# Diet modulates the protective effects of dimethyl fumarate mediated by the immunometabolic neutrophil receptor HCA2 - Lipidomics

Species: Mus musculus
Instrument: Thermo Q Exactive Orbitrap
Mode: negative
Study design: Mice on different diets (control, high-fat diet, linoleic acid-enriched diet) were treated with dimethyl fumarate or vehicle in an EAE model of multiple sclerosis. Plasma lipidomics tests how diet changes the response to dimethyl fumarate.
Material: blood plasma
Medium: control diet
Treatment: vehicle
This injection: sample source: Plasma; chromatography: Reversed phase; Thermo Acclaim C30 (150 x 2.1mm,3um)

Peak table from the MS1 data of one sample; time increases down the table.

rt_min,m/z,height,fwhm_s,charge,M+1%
32.98,1278.0833,3.2e4,76,-,-
33.04,1037.8259,3.4e4,48,-,-
33.17,707.8236,3.3e4,30,-,-
33.24,1079.8274,3.7e4,28,-,-
33.35,1071.8213,3.3e4,57,-,-
33.60,902.8381,3.3e4,170,-,-
33.69,784.5722,4.1e4,102,-,-
33.71,746.5120,3.3e4,199,-,-
33.71,1285.7619,3.2e4,25,-,-
33.73,438.0986,1.0e5,623,-,-
33.73,679.3971,4.1e4,48,-,-
33.75,658.3947,1.7e5,598,-,-
33.75,732.4600,1.3e5,706,-,-
33.75,705.4316,8.8e4,705,-,-
33.75,428.0697,6.0e4,569,-,-
33.75,718.4805,4.0e4,120,-,-
33.78,624.8041,4.9e4,27,-,-
33.78,670.7315,4.9e4,17,-,-
33.82,648.3658,1.6e5,623,-,-
33.82,762.4895,4.0e4,188,-,-
33.82,688.4299,3.5e4,78,-,-
33.84,700.4780,9.1e4,235,-,-
33.84,799.5543,5.5e4,79,-,-
33.86,575.8640,5.0e4,421,-,-
33.89,502.8451,4.3e4,52,-,-
33.95,650.3629,6.7e4,77,-,-
33.95,701.4809,4.4e4,192,-,-
34.06,997.8292,4.7e4,76,-,-
34.32,793.8393,3.5e4,95,-,-
34.68,861.8276,3.2e4,106,-,-
34.77,793.8393,4.3e4,119,-,-
34.77,1037.8259,3.3e4,45,1,62
34.77,380.9215,3.2e4,240,-,-
34.77,1202.7844,3.2e4,19,-,-
34.94,1071.8217,3.2e4,16,-,-
35.00,556.8166,3.4e4,62,-,-
35.07,704.4286,1.8e5,762,-,-
35.07,690.4490,5.4e4,168,-,-
35.07,761.4941,5.3e4,41,-,-
35.07,774.7963,4.0e4,77,-,-
35.09,589.8796,4.5e4,529,-,-
35.12,1554.7369,3.4e4,33,-,-
35.27,920.8052,3.8e4,187,-,-
35.29,656.7160,3.7e4,19,-,-
35.31,756.5406,4.7e4,172,-,-
35.31,827.5863,3.3e4,13,-,-
35.33,465.7871,3.8e4,16,-,-
35.33,706.8093,3.6e4,109,-,-
35.33,687.7602,3.6e4,36,-,-
35.36,581.8713,3.3e4,332,-,-
35.47,734.4584,5.1e4,680,-,-
35.47,946.8374,3.2e4,134,-,-
35.67,998.8216,3.7e4,48,-,-
35.75,962.8313,3.6e4,12,-,-
35.80,743.4919,7.4e4,460,1,31
35.80,1071.8213,3.2e4,25,-,-
35.83,706.4263,7.3e4,239,-,-
35.83,1046.7472,3.6e4,113,-,-
35.85,733.4628,6.4e4,234,-,-
35.87,553.8399,5.1e4,35,-,-
35.87,638.8214,5.1e4,117,-,-
35.87,570.8334,4.5e4,54,-,-
35.87,690.4131,3.3e4,46,-,-
35.98,514.8003,8.1e4,119,-,-
35.98,567.8557,6.4e4,29,-,-
35.98,488.8288,5.6e4,80,-,-
35.98,673.7442,3.3e4,48,-,-
35.98,599.8811,3.3e4,35,-,-
35.98,528.8161,3.2e4,216,-,-
36.13,473.0913,3.2e4,60,-,-
36.18,677.4000,1.0e5,454,-,-
36.18,649.3686,7.1e4,107,-,-
36.18,771.5230,5.1e4,154,-,-
36.18,662.4178,3.6e4,130,-,-
36.18,978.7593,3.3e4,159,-,-
36.45,910.7714,4.5e4,38,-,-
36.54,1154.9270,3.6e4,16,1,54
36.54,1165.9587,3.2e4,36,-,-
36.59,434.8568,7.2e4,225,-,-
36.61,688.7410,4.0e4,19,-,-
36.61,380.8850,3.6e4,81,-,-
36.61,516.7959,3.2e4,59,-,-
36.61,569.8547,3.1e4,25,-,-
36.63,684.7472,4.0e4,33,-,-
36.63,674.7254,4.0e4,24,-,-
36.63,861.8280,3.2e4,48,-,-
36.65,571.8497,1.4e5,16,-,-
36.65,725.8525,5.0e4,69,-,-
36.65,503.8819,4.7e4,17,-,-
36.67,352.8536,1.5e5,32,-,-
36.67,366.8691,1.1e5,45,-,-
36.67,557.8340,1.1e5,23,-,-
36.67,420.8413,1.0e5,69,-,-
36.67,585.8655,8.4e4,42,1,37
36.67,847.8144,6.2e4,507,-,-
36.67,915.8013,5.5e4,47,-,-
36.67,434.8932,4.0e4,29,-,-
36.67,507.8760,3.7e4,32,-,-
36.67,639.8578,3.5e4,5,-,-
36.67,571.8694,3.4e4,19,-,-
36.69,874.8641,4.3e5,11,1,16
36.69,942.8516,4.0e5,10,1,23
36.69,1078.8263,3.4e5,8,1,19
36.69,1214.8032,2.2e5,8,-,-
36.69,1003.8319,1.5e5,11,-,-
36.69,1418.7631,1.5e5,12,-,-
36.69,833.8623,1.5e5,7,-,-
36.69,1472.7362,1.3e5,8,-,-
36.69,820.8924,1.2e5,10,-,-
36.69,731.8810,1.2e5,8,-,-
36.69,888.8806,1.1e5,10,-,-
36.69,956.8695,1.0e5,10,-,-
36.69,1133.2945,8.8e4,8,2,91
36.69,1024.8558,8.2e4,10,-,-
36.69,366.9056,7.5e4,18,-,-
36.69,551.7847,7.2e4,20,-,-
36.69,1228.8153,6.6e4,11,-,-
36.69,1092.8420,6.4e4,16,-,-
36.69,605.7569,5.4e4,21,-,-
36.69,619.7725,5.4e4,174,-,-
36.69,537.7688,4.6e4,19,-,-
36.69,1465.9670,3.8e4,12,-,-
36.69,1365.9753,3.1e4,26,-,-
36.76,602.9141,6.8e5,50,1,10
36.76,670.9014,6.4e5,10,1,15
36.76,996.8231,6.2e5,10,1,18
36.76,806.8763,5.6e5,10,1,16
36.76,1064.8103,5.0e5,10,1,18
36.76,452.9227,4.5e5,10,-,-
36.76,534.9257,4.5e5,10,1,11
36.76,1010.8391,3.7e5,10,-,-
36.76,1132.7984,3.5e5,10,1,23
36.76,1200.7860,3.1e5,10,1,38
36.76,1146.8141,2.8e5,10,1,30
36.76,1268.7724,2.6e5,10,1,45
36.76,962.8287,2.4e5,10,-,-
36.76,1030.8171,2.2e5,10,-,-
36.76,935.8431,2.1e5,7,-,-
36.76,1336.7589,2.1e5,10,-,-
36.76,1139.8063,2.0e5,10,-,-
36.76,1037.8257,2.0e5,11,1,30
36.76,1105.8121,1.9e5,8,-,-
36.76,1282.7879,1.9e5,10,1,22
36.76,894.8423,1.8e5,8,-,-
36.76,384.9349,1.8e5,10,-,-
36.76,826.8540,1.7e5,7,-,-
36.76,901.8504,1.7e5,8,-,-
36.76,969.8377,1.7e5,8,-,-
36.76,466.9382,1.6e5,12,-,-
36.76,316.9472,1.6e5,12,-,-
36.76,867.8565,1.5e5,10,-,-
36.76,1173.7989,1.5e5,10,-,-
36.76,1350.7762,1.5e5,8,-,-
36.76,1486.7518,1.4e5,8,-,-
36.76,690.8797,1.3e5,11,-,-
36.76,758.8666,1.3e5,10,2,53
36.76,1098.8037,1.3e5,7,-,-
36.76,697.8866,1.2e5,10,-,-
36.76,1309.7709,1.2e5,8,-,-
36.76,765.8743,1.2e5,12,-,-
36.76,1248.7940,1.1e5,10,-,-
36.76,799.8683,1.1e5,10,-,-
36.76,1404.7485,1.1e5,8,-,-
36.76,616.9302,1.1e5,890,-,-
36.76,1554.7368,1.0e5,11,-,-
36.76,684.9179,1.0e5,890,-,-
36.76,1241.7862,9.8e4,8,-,-
36.76,752.9055,9.6e4,887,-,-
36.76,1540.7186,9.4e4,8,-,-
36.76,1112.8208,8.9e4,8,-,-
36.76,908.8587,8.2e4,11,-,-
36.76,548.9416,7.3e4,12,-,-
36.76,1364.7848,6.2e4,10,-,-
36.76,740.8470,5.8e4,10,-,-
36.76,772.8829,5.7e4,8,-,-
36.76,672.8603,5.1e4,12,-,-
36.76,668.8417,4.9e4,12,-,-
36.76,600.8546,4.8e4,18,-,-
36.76,736.8290,4.6e4,10,-,-
36.76,916.8532,4.0e4,11,-,-
36.76,750.8451,3.9e4,40,-,-
36.76,818.8331,3.2e4,52,-,-
36.79,329.0304,5.3e5,5,1,12
36.79,694.8631,2.1e5,5,-,-
36.79,762.8506,2.0e5,6,-,-
36.79,830.8384,2.0e5,5,-,-
36.79,898.8261,1.9e5,5,-,-
36.79,626.8752,1.8e5,6,-,-
36.79,558.8874,1.2e5,8,-,-
36.79,966.8146,9.8e4,6,-,-
36.79,766.8611,8.9e4,13,-,-
36.79,782.9145,8.7e4,8,-,-
36.79,560.9029,7.5e4,12,-,-
36.79,834.8496,7.2e4,13,-,-
36.79,1034.8013,7.1e4,5,-,-
36.79,630.8868,6.8e4,16,-,-
36.79,698.8745,6.7e4,9,-,-
36.79,902.8371,6.4e4,14,-,-
36.79,850.9025,6.3e4,13,-,-
36.79,714.9270,5.8e4,8,-,-
